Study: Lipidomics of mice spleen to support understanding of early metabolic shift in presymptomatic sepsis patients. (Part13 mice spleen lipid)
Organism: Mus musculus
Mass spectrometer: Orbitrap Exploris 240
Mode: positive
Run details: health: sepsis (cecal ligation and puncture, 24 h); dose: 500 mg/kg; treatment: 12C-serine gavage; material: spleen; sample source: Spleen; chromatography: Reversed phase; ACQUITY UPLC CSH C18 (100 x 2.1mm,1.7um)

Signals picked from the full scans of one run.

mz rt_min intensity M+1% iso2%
749.215 7.19 3.2e5 50 60
760.200 7.20 2.1e6 77 65
819.609 7.20 3.3e5 - -
818.275 7.20 3.0e5 185 -
372.102 7.20 2.9e5 - -
738.507 7.21 6.9e5 40 -
968.262 7.21 2.8e5 76 -
914.199 7.21 2.8e5 - -
885.619 7.21 2.5e5 - -
910.550 7.23 1.3e6 - -
931.529 7.23 4.1e5 - -
776.233 7.24 1.8e6 - -
778.229 7.24 1.1e6 59 -
912.208 7.24 4.0e5 - -
993.498 7.24 3.5e5 - -
331.248 7.24 2.8e5 - -
932.622 7.25 9.5e5 49 -
884.613 7.25 4.6e5 - -
454.461 7.25 4.2e5 35 -
388.254 7.25 2.4e5 - -
909.545 7.26 2.2e6 - -
925.513 7.26 1.2e6 50 -
742.576 7.26 9.0e5 53 -
236.168 7.26 2.8e5 - -
203.081 7.27 7.9e5 - -
854.044 7.27 4.5e5 - -
796.583 7.27 3.7e5 - -
556.441 7.27 3.2e5 - -
910.218 7.27 3.0e5 - -
840.625 7.28 5.4e5 - -
855.661 7.28 4.3e5 - -
704.522 7.28 4.1e5 - -
880.586 7.28 3.8e5 - -
1000.265 7.28 3.2e5 - -
228.105 7.28 2.4e5 - -
911.553 7.29 4.2e5 - -
203.086 7.30 1.2e6 - -
866.526 7.30 1.0e6 74 -
783.695 7.30 6.8e5 - -
841.624 7.30 6.2e5 56 -
873.541 7.30 5.0e5 - -
941.542 7.30 3.8e5 - -
227.449 7.30 3.7e5 - -
762.530 7.31 1.6e6 59 -
802.041 7.31 1.3e6 - -
805.050 7.31 1.1e6 - -
783.450 7.31 8.4e5 - -
1184.332 7.31 7.2e5 106 -
1192.828 7.31 5.0e5 107 -
736.568 7.31 3.9e5 - -
793.022 7.31 3.8e5 - -
888.514 7.31 3.3e5 - -
772.520 7.31 2.5e5 - -
1218.830 7.32 7.4e5 72 -
793.557 7.32 6.5e5 156 -
863.291 7.32 5.0e5 - -
1227.317 7.32 3.1e5 - -
930.609 7.33 1.1e6 64 -
410.762 7.33 1.0e6 40 -
786.504 7.33 9.9e5 53 -
770.511 7.33 8.2e5 66 -
862.289 7.33 4.9e5 - -
802.473 7.33 3.7e5 - -
872.539 7.35 9.9e5 - -
801.545 7.35 8.8e5 - -
934.512 7.35 5.5e5 - -
1219.332 7.35 5.4e5 99 -
889.526 7.35 4.6e5 - -
482.405 7.35 3.3e5 - -
274.274 7.35 2.9e5 - -
768.591 7.36 2.4e6 49 13
938.533 7.36 5.9e5 - -
864.288 7.36 3.7e5 - -
837.610 7.36 3.5e5 - -
750.536 7.37 5.9e5 - -
966.530 7.37 4.3e5 - -
552.500 7.39 3.1e5 - -
722.513 7.40 1.3e6 39 -
817.559 7.40 2.7e5 - -
540.535 7.44 1.6e6 36 10
607.391 7.44 2.7e5 - -
680.481 7.45 8.6e5 44 11
659.528 7.47 1.3e6 38 10
586.438 7.47 8.1e5 42 -
544.457 7.47 3.6e5 34 -
652.449 7.47 2.8e5 - -
790.233 7.49 2.9e5 - -
857.185 7.50 2.2e6 78 65
754.575 7.50 6.9e5 42 -
577.519 7.50 5.4e5 42 -
816.263 7.51 3.0e6 70 -
873.160 7.51 2.2e6 80 74
766.563 7.51 1.4e6 47 -
819.262 7.51 8.5e5 - -
821.183 7.51 7.0e5 - -
774.544 7.51 5.4e5 52 -
893.258 7.51 4.9e5 - -
867.637 7.51 3.6e5 - -
609.593 7.51 2.5e5 - -
866.642 7.51 2.4e5 - -
